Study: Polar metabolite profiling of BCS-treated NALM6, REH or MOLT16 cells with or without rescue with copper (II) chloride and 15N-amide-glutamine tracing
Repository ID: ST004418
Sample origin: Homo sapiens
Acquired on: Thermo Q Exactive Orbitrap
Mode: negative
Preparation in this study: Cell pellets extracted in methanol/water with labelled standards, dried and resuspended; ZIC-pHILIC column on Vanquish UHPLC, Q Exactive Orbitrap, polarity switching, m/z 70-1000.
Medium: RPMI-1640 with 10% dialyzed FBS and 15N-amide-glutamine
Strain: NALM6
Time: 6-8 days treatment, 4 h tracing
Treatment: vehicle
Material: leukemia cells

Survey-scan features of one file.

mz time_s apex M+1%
184.969 1144 3.1e6 -
368.384 1144 2.8e6 54
204.972 1146 3.3e6 -
506.833 1147 2.3e7 -
824.727 1147 1.6e7 -
930.691 1147 8.3e6 10
665.780 1147 6.7e6 10
632.794 1147 5.8e6 -
579.812 1147 4.0e6 -
791.740 1147 3.3e6 16
312.915 1147 3.3e6 5
295.907 1147 3.3e6 -
400.868 1148 9.6e7 5
334.897 1148 9.1e7 -
440.861 1148 3.9e7 5
612.798 1148 2.2e7 7
546.826 1148 1.2e7 -
559.815 1148 6.6e6 10
314.901 1148 4.1e6 6
269.959 1148 3.3e6 6
348.388 1148 2.7e6 60
162.962 1148 1.4e8 -
228.933 1148 1.4e8 -
122.969 1148 5.2e7 -
268.925 1148 3.7e7 2
718.762 1148 9.7e6 12
685.776 1148 5.6e6 11
738.758 1148 4.7e6 -
771.744 1148 4.2e6 -
202.954 1148 3.7e6 -
145.985 1150 4.0e6 -
144.977 1150 3.3e6 -
80.012 1153 3.0e6 -
140.980 1154 3.2e6 -
394.966 1172 4.7e6 16
175.026 1172 4.4e6 7
94.981 1173 5.0e6 -
310.878 1180 2.6e6 4
244.906 1181 4.3e6 3
204.914 1182 6.6e6 -
178.935 1184 2.9e6 1
